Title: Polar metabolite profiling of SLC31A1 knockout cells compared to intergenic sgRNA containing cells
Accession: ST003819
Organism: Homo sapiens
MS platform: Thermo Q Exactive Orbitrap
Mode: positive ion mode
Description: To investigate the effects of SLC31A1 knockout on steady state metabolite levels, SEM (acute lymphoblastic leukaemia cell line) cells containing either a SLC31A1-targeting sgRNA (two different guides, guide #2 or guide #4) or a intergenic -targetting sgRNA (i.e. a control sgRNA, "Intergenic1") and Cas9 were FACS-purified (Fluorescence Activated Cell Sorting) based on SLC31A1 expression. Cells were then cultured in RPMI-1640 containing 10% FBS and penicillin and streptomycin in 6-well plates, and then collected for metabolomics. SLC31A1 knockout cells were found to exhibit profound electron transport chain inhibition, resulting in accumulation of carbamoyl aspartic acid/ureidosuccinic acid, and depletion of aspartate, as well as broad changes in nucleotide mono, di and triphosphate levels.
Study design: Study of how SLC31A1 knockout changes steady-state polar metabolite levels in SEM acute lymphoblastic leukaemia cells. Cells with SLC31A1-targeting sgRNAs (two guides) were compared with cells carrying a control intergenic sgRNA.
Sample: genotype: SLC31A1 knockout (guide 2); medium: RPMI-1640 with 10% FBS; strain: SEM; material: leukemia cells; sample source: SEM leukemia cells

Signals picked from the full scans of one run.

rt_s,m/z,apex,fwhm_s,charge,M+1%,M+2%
460,236.072,1.5e5,14,-,-,-
460,231.189,1.2e5,15,-,-,-
461,170.081,4.0e5,14,-,-,-
461,188.092,3.6e5,14,-,-,-
461,207.124,2.5e5,108,-,-,-
461,279.159,2.4e5,224,-,-,-
461,203.055,2.3e5,29,-,-,-
461,430.239,1.8e5,12,-,-,-
461,150.998,1.7e5,12,-,-,-
461,212.081,1.7e5,9,-,-,-
461,212.179,1.7e5,30,-,-,-
461,98.078,1.6e5,12,-,-,-
461,209.003,1.5e5,10,-,-,-
461,124.076,1.3e5,9,-,-,-
462,129.092,3.3e5,14,-,-,-
462,123.055,3.3e5,19,-,-,-
462,194.113,2.5e5,12,-,-,-
462,229.155,2.3e5,13,-,-,-
462,189.075,2.0e5,17,-,-,-
462,137.060,1.5e5,12,-,-,-
462,400.174,1.4e5,12,-,-,-
462,326.123,1.3e5,12,-,-,-
463,146.081,4.5e5,22,-,-,-
463,109.101,2.2e5,71,-,-,-
463,189.156,2.1e5,12,-,-,-
463,178.050,1.9e5,13,-,-,-
463,189.017,1.9e5,13,-,-,-
463,533.982,1.2e5,15,-,-,-
463,263.076,1.2e5,19,-,-,-
464,190.084,4.8e5,12,-,-,-
464,124.063,4.4e5,10,-,-,-
464,193.061,3.3e5,13,-,-,-
464,465.156,2.7e5,9,-,-,-
464,243.097,2.1e5,20,-,-,-
464,285.108,1.9e5,37,-,-,-
464,256.045,1.6e5,17,-,-,-
464,172.073,1.4e5,9,-,-,-
465,296.037,3.3e5,13,-,-,-
465,347.097,1.8e5,13,-,-,-
466,274.055,4.4e5,10,-,-,-
466,377.118,2.0e5,7,-,-,-
466,234.116,1.7e5,23,-,-,-
466,115.050,1.6e5,9,-,-,-
466,212.015,1.6e5,16,-,-,-
466,133.061,1.2e5,10,-,-,-
466,213.160,1.1e5,33,-,-,-
468,161.092,3.8e5,22,-,-,-
468,189.080,3.8e5,12,-,-,-
468,267.064,3.0e5,12,-,-,-
468,201.051,2.8e5,15,-,-,-
468,393.113,2.5e5,14,-,-,-
468,121.028,1.4e5,14,-,-,-
468,153.051,1.4e5,76,-,-,-
468,265.031,1.3e5,10,-,-,-
468,312.011,1.3e5,15,-,-,-
469,201.039,3.2e5,14,-,-,-
469,212.081,1.9e5,23,-,-,-
469,303.118,1.7e5,19,-,-,-
469,249.054,1.4e5,12,-,-,-
469,171.138,1.3e5,88,-,-,-
469,315.011,1.3e5,13,-,-,-
470,261.108,7.0e5,17,1,11,-
470,161.096,2.3e5,105,-,-,-
470,200.016,1.3e5,36,-,-,-
470,235.129,1.2e5,12,-,-,-
471,294.081,2.8e5,15,-,-,-
471,299.037,1.9e5,14,-,-,-
471,338.043,1.2e5,15,-,-,-
471,182.045,1.2e5,8,-,-,-
472,145.061,1.9e5,17,-,-,-
472,138.076,1.7e5,50,-,-,-
472,231.061,1.7e5,14,-,-,-
473,142.134,3.2e5,75,-,-,-
473,160.133,2.2e5,13,-,-,-
473,268.081,1.8e5,13,-,-,-
473,264.098,1.5e5,9,-,-,-
475,278.086,2.0e5,13,-,-,-
475,246.108,1.7e5,13,-,-,-
475,252.108,1.5e5,27,-,-,-
475,177.066,1.3e5,12,-,-,-
476,267.119,2.1e5,10,-,-,-
476,212.012,1.8e5,44,-,-,-
476,119.081,1.7e5,28,-,-,-
476,198.112,1.6e5,74,-,-,-
476,153.113,1.5e5,16,-,-,-
476,255.097,1.5e5,21,-,-,-
476,228.086,1.3e5,51,-,-,-
476,252.048,1.2e5,37,-,-,-
477,144.102,5.2e5,13,-,-,-
477,310.049,1.5e5,66,-,-,-
477,228.048,1.5e5,31,-,-,-
477,154.097,1.3e5,30,-,-,-
477,174.040,1.2e5,32,-,-,-
477,110.071,1.2e5,6,-,-,-
477,126.066,1.2e5,43,-,-,-
478,165.066,4.7e5,9,-,-,-
478,205.028,2.7e5,13,-,-,-
478,318.129,1.8e5,10,-,-,-
478,134.081,1.8e5,14,-,-,-
478,217.028,1.4e5,15,-,-,-
479,250.051,8.9e5,43,-,-,-
479,242.063,7.3e5,9,-,-,-
479,230.113,4.5e5,14,-,-,-
479,261.058,1.6e5,23,-,-,-
479,103.058,1.3e5,45,-,-,-
479,212.127,1.3e5,32,-,-,-
480,236.014,9.7e5,27,-,-,-
480,277.089,9.0e5,12,1,7,-
480,251.988,1.8e5,26,-,-,-
480,293.063,1.2e5,10,-,-,-
482,277.040,1.6e5,26,-,-,-
482,358.197,1.3e5,28,-,-,-
483,205.082,2.1e5,17,-,-,-
483,186.040,1.7e5,26,-,-,-
483,177.087,1.2e5,44,-,-,-
484,215.052,7.6e5,9,-,-,-
484,235.080,2.5e5,48,-,-,-
484,246.097,2.1e5,16,-,-,-
484,274.187,1.2e5,17,-,-,-
485,245.113,5.0e5,13,-,-,-
485,188.053,4.5e5,10,-,-,-
485,273.108,4.5e5,15,-,-,-
485,135.076,4.4e5,32,-,-,-
485,261.121,3.1e5,59,-,-,-
485,288.107,2.7e5,15,-,-,-
485,156.102,1.9e5,14,-,-,-
485,950.930,1.8e5,12,-,-,-
485,422.031,1.4e5,13,-,-,-
485,270.044,1.3e5,7,-,-,-
486,385.128,1.1e6,14,1,17,-
486,213.123,3.6e5,16,-,-,-
486,810.131,3.0e5,13,1,38,-
486,270.097,1.6e5,19,-,-,-
487,98.071,2.3e5,10,-,-,-
487,198.088,1.8e5,12,-,-,-
487,136.062,1.6e5,15,-,-,-
487,306.075,1.3e5,15,-,-,-
489,315.070,1.7e5,26,-,-,-
489,112.076,1.5e5,13,-,-,-
489,391.086,1.4e5,17,-,-,-
490,174.076,2.8e5,66,-,-,-
490,275.075,2.2e5,44,-,-,-
490,147.022,2.1e5,24,-,-,-
490,130.086,2.1e5,14,-,-,-
490,950.709,1.6e5,19,-,-,-
490,289.107,1.3e5,6,-,-,-
491,148.097,3.9e5,12,-,-,-
491,207.098,1.6e5,34,-,-,-
491,232.129,1.5e5,19,-,-,-
492,123.040,2.9e5,87,-,-,-
492,951.042,1.4e5,20,-,-,-
493,149.027,1.0e6,10,-,-,-
493,144.066,6.0e5,27,-,-,-
493,244.129,5.3e5,14,-,-,-
493,178.134,2.7e5,23,-,-,-
493,382.069,2.7e5,9,-,-,-
493,174.063,2.0e5,9,-,-,-
493,307.039,1.6e5,7,-,-,-
493,74.023,1.3e5,9,-,-,-
494,154.044,7.4e5,37,-,-,-
494,209.003,4.2e5,9,-,-,-
494,151.029,3.4e5,35,-,-,-
494,263.066,2.3e5,9,-,-,-
494,271.092,1.9e5,32,-,-,-
494,139.018,1.9e5,46,-,-,-
494,229.118,1.3e5,47,-,-,-
496,141.066,1.1e6,13,-,-,-
496,163.071,4.0e5,12,-,-,-
496,171.064,2.2e5,12,-,-,-
496,140.082,2.0e5,16,-,-,-
496,164.092,1.7e5,42,-,-,-
496,212.079,1.4e5,35,-,-,-
497,243.047,1.2e6,12,1,10,-
497,123.055,7.3e5,14,-,-,-
497,236.150,5.7e5,13,2,20,-
497,149.035,3.8e5,10,-,-,-
497,247.079,3.1e5,10,-,-,-
497,950.820,2.3e5,12,-,-,-
497,279.118,1.9e5,22,-,-,-
497,370.987,1.3e5,8,-,-,-
498,121.040,1.2e6,10,-,-,-
498,216.050,6.6e5,12,-,-,-
498,247.129,5.8e5,10,-,-,-
498,204.063,2.9e5,13,-,-,-
498,109.040,2.5e5,12,-,-,-
498,227.066,2.2e5,25,-,-,-
498,212.176,2.1e5,27,-,-,-
498,224.113,1.4e5,13,-,-,-
498,208.072,1.3e5,10,-,-,-
498,362.107,1.3e5,10,-,-,-
498,186.053,1.3e5,9,-,-,-
499,211.019,3.7e5,17,-,-,-
499,231.145,2.5e5,12,-,-,-
499,180.087,2.4e5,18,-,-,-
499,221.065,2.3e5,10,-,-,-
499,281.027,2.2e5,10,-,-,-
499,156.048,1.8e5,10,-,-,-
499,212.081,1.8e5,8,-,-,-
499,354.083,1.6e5,6,-,-,-
499,302.086,1.6e5,38,-,-,-
